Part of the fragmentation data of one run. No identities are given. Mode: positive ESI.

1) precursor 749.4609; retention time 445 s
86.0066	26
89.0603	19
121.0646	16
130.0329	70
133.0860	43
147.0805	17
165.0918	31
174.0589	58
177.1123	20
191.1055	7
209.1178	12
218.0847	49
233.1906	57
234.1932	9
259.2050	8
262.1105	20
277.2163	100
278.2209	16
321.2435	14
732.4322	8
735.4889	17
749.4615	88

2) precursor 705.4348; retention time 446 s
86.0062	27
89.0597	16
121.0651	19
130.0323	56
133.0860	40
147.0803	16
149.0956	8
165.0915	28
174.0587	47
177.1137	17
191.1082	7
209.1156	12
218.0849	36
233.1901	68
234.1935	10
259.2052	10
262.1115	15
277.2172	100
278.2217	15
321.2423	13
691.4644	12
705.4362	69

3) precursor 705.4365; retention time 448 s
86.0059	29
89.0608	20
121.0654	31
130.0319	53
133.0859	47
147.0812	15
149.0956	8
165.0920	29
174.0584	52
177.1126	22
209.1185	11
218.0847	46
233.1904	85
234.1948	7
259.2065	11
262.1105	11
277.2167	100
278.2199	14
321.2412	13
691.4628	19
692.4673	7
705.4343	59

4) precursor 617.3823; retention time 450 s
86.0066	35
89.0598	16
121.0650	30
130.0325	47
133.0860	39
147.0803	23
165.0913	47
174.0586	52
177.1133	13
209.1182	17
218.0848	30
233.1909	75
234.1951	12
262.1134	16
277.2172	100
278.2199	16
393.9699	11
477.9883	17
540.0065	55
558.0183	14
603.4114	13
617.3846	30

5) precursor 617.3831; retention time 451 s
86.0067	36
89.0598	29
121.0653	34
130.0326	72
133.0862	51
147.0811	29
165.0916	47
174.0581	54
177.1136	26
218.0845	45
233.1911	84
234.1944	18
277.2164	100
278.2184	19
321.2439	15
393.9726	18
475.9957	16
477.9886	25
540.0061	66
558.0175	23
603.4081	19
617.3828	30

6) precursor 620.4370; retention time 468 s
89.0606	8
133.0862	16
147.0806	5
165.0924	7
177.1127	9
233.1894	16
277.2170	19
289.9447	7
331.9560	7
351.9604	8
393.9709	21
413.9763	12
415.9738	11
455.9880	21
457.9814	4
475.9934	22
477.9905	32
540.0063	100
541.0103	11
558.0161	27
559.0203	5
603.4091	9

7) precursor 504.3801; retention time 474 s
129.0672	4
133.0880	7
148.1120	65
149.1159	6
183.1745	3
221.1528	3
254.2117	100
255.2161	16
311.2344	14
312.2390	4
315.1760	3
372.2507	2

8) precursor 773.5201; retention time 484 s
89.0598	44
113.0601	9
131.0677	12
133.0865	100
157.0817	18
177.1138	53
178.1173	8
199.1256	11
213.0916	19
221.1406	19
239.1005	13
254.8241	16
256.8204	10
265.1218	18
267.1402	12
372.7332	10
374.7430	9
398.2652	11
430.6915	15
608.3932	9
765.5196	11
773.5151	13

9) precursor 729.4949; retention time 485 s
89.0603	49
113.0573	6
131.0707	8
133.0863	100
134.0877	10
177.1129	55
195.1195	6
213.0942	15
221.1380	13
239.1052	22
257.1182	7
265.1248	9
265.1654	5
283.1389	11
301.1434	8
309.1455	8
327.1595	10
327.1994	6
353.2175	8
376.2836	8
398.2549	5
415.2043	7

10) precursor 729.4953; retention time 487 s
89.0608	49
117.0912	7
133.0858	100
155.1018	12
159.1040	6
175.0970	9
177.1127	46
179.1217	7
195.1250	6
199.1253	11
213.0927	16
221.1403	9
237.0963	7
239.1071	11
240.1122	6
256.8237	10
258.8184	6
265.1195	14
277.2221	6
327.1678	16
357.8638	6
398.2665	8

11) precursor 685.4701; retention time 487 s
89.0602	57
131.0712	9
133.0860	100
134.0892	9
155.1025	6
175.0995	6
177.1132	55
213.0923	18
214.0957	7
221.1388	10
239.1054	23
240.1131	7
241.1196	8
257.1195	7
265.1235	17
267.1370	6
283.1361	12
301.1423	8
309.1870	6
327.1597	11
351.2378	5
395.2588	6

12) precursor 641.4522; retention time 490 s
89.0607	43
133.0881	100
134.0933	6
175.0996	8
177.1145	44
213.0940	26
221.1414	8
237.1021	7
239.1102	24
239.1492	5
241.1241	5
257.1175	6
265.1281	16
265.1691	9
266.1277	5
267.1436	5
283.1347	13
301.1480	12
309.1542	7
327.1608	7
353.2256	5
371.1919	7

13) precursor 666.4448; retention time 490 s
89.0607	62
121.0673	17
131.0725	13
133.0876	100
165.0928	16
175.0975	11
177.1139	56
178.1183	7
209.1206	8
213.0934	19
221.1421	13
233.1930	40
234.1966	9
239.1100	21
257.1196	8
265.1279	10
277.2205	52
278.2245	11
535.3205	7
622.0438	9
647.4457	22
664.4748	25

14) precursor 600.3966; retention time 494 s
89.0599	54
90.0631	6
133.0859	100
177.1127	42
211.0743	5
213.0918	32
214.0960	7
221.1383	6
239.1066	26
240.1127	6
241.1217	11
257.1162	10
259.1318	7
265.1234	18
265.1687	6
283.1365	16
283.1758	7
301.1425	9
327.1566	18
351.2349	8
395.2513	6
523.2996	6

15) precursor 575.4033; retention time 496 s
89.0600	87
121.0648	30
131.0710	9
133.0865	100
147.0806	10
165.0921	23
177.1129	44
209.1170	13
213.0916	32
221.1387	11
233.1902	48
234.1945	8
239.1074	31
241.1218	10
257.1174	15
277.2167	62
278.2195	8
283.1330	11
327.1595	10
447.2606	13
559.3813	9
560.3898	7

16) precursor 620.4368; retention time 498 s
89.0609	7
121.0655	5
133.0857	12
165.0902	5
177.1129	9
233.1900	13
277.2176	16
289.9425	5
290.9293	5
331.9550	11
351.9623	7
393.9725	27
413.9775	9
415.9706	12
455.9867	16
457.9852	6
475.9930	23
477.9896	34
540.0069	100
541.0079	10
558.0174	25
603.4088	6

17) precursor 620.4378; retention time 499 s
89.0596	7
133.0865	14
177.1120	6
233.1914	9
277.2170	17
289.9460	6
331.9550	9
351.9593	7
373.9668	5
393.9721	24
395.9669	5
413.9767	13
415.9737	12
455.9865	19
457.9835	6
475.9944	17
477.9896	35
540.0064	100
541.0036	12
558.0169	31
559.0190	5
620.4371	5

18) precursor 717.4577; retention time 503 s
102.0921	6
130.0846	10
146.1163	6
174.1134	22
198.8614	4
217.1332	100
218.1361	10
256.8212	8
277.1894	23
278.1977	6
303.1732	5
321.2180	59
322.2197	13
349.2121	31
350.2137	10
392.2277	5
436.2619	13
496.3169	56
497.3196	27
498.3278	4
714.4512	14
715.4561	8

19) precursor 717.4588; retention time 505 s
130.0857	16
146.1158	9
174.1118	22
198.8621	12
217.1337	100
218.1392	17
258.8203	8
277.1922	33
278.1963	9
289.1550	10
303.1705	11
319.1981	8
321.2171	93
322.2212	11
349.2116	51
350.2188	9
392.2362	23
436.2569	14
496.3158	67
497.3184	25
714.4493	14
715.4646	8

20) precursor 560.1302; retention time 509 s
223.0632	8
224.0702	4
225.0423	5
225.0629	13
226.0607	4
227.0444	8
256.8207	4
267.0003	6
268.9992	5
283.0481	6
286.0074	6
287.0061	7
288.0035	5
300.0615	6
301.0636	5
302.0602	9
356.0692	7
357.0673	9
358.0708	8
359.0630	6
374.1013	7
560.1319	100

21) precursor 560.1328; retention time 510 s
80.9485	9
82.9452	11
96.9253	9
149.0466	10
198.8606	12
200.8622	10
209.0852	9
224.0611	16
225.0628	17
227.0414	15
256.8218	10
268.9950	15
302.0565	14
356.0709	9
357.0694	31
400.2811	13
560.1318	100

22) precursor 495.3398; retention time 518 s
80.9464	12
89.0611	6
119.0935	5
316.1869	5
363.1683	5
437.1877	5
493.3146	100

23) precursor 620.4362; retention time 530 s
89.0597	14
121.0649	10
133.0865	20
165.0916	11
177.1133	8
233.1891	15
234.1959	9
277.2149	28
331.9532	12
351.9590	9
393.9699	23
413.9807	13
415.9704	14
455.9864	24
457.9789	8
475.9951	28
477.9902	36
540.0055	100
541.0101	13
558.0156	30
603.4072	8
620.4373	9

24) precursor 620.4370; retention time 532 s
121.0649	7
133.0862	15
165.0908	9
177.1127	9
233.1911	21
277.2173	19
289.9435	6
290.9272	6
331.9526	10
351.9590	10
393.9706	19
413.9769	13
415.9733	9
455.9888	15
457.9844	5
475.9940	17
477.9910	33
540.0060	100
541.0079	10
558.0181	28
603.4110	7
620.4333	6

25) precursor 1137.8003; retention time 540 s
131.0693	3
175.0966	3
233.1928	5
254.2123	100
255.2155	14
277.2139	7
298.2383	35
299.2434	5
321.2446	4
342.2653	7
386.2935	8
387.2950	3
430.3152	8
474.3391	3
938.6003	5
939.6035	4
940.6094	3
1120.7748	39
1121.7726	27
1122.7715	12
1123.7733	4
1137.8026	4

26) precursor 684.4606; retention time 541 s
89.0602	19
103.0399	11
121.0652	44
122.0695	7
131.0715	16
133.0861	45
147.0804	25
148.0848	8
149.0963	12
165.0917	48
175.0981	13
177.1120	17
191.1037	10
209.1163	11
233.1910	100
234.1937	12
235.1193	10
259.2058	8
277.2167	92
278.2171	14
321.2429	11
684.4631	16

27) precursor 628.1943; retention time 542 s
73.0473	6
167.0567	7
223.0639	46
224.0638	9
225.0439	18
266.9996	12
281.0515	14
285.0107	30
286.0117	8
297.0830	8
299.0621	39
300.0639	9
341.0173	10
355.0705	100
356.0704	34
357.0696	19
359.0295	21
360.0311	8
371.1008	21
372.1020	9
373.0912	7
429.0894	9

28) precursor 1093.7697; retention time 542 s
233.1911	7
254.2120	100
255.2149	19
277.2159	10
278.2195	2
298.2388	26
299.2421	6
342.2635	8
343.2616	2
386.2916	7
430.3172	7
894.5820	7
895.5873	3
1076.7430	51
1077.7489	30
1078.7466	9
1079.7592	3
1093.7687	5

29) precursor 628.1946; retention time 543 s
73.0471	8
167.0559	9
223.0641	48
224.0654	10
225.0440	27
266.9997	17
281.0511	19
285.0095	38
286.0116	9
299.0624	41
300.0625	13
301.0595	9
341.0195	10
355.0703	100
356.0705	34
357.0679	18
359.0286	22
360.0294	6
371.1022	20
372.1017	9
373.0924	7
429.0903	10

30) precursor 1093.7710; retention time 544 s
204.1241	3
233.1893	3
254.2123	100
255.1542	2
255.2146	20
277.2140	11
278.2222	2
298.2384	23
299.2409	7
342.2639	10
386.2938	7
430.3180	5
474.3547	3
518.3640	3
562.4019	2
894.5789	8
895.5806	2
1076.7468	42
1077.7540	22
1078.7520	7
1079.7478	2
1093.7759	5

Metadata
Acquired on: maXis
Run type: blank
Method: C18 RP-UHPLC, Bruker maXis Impact
Study: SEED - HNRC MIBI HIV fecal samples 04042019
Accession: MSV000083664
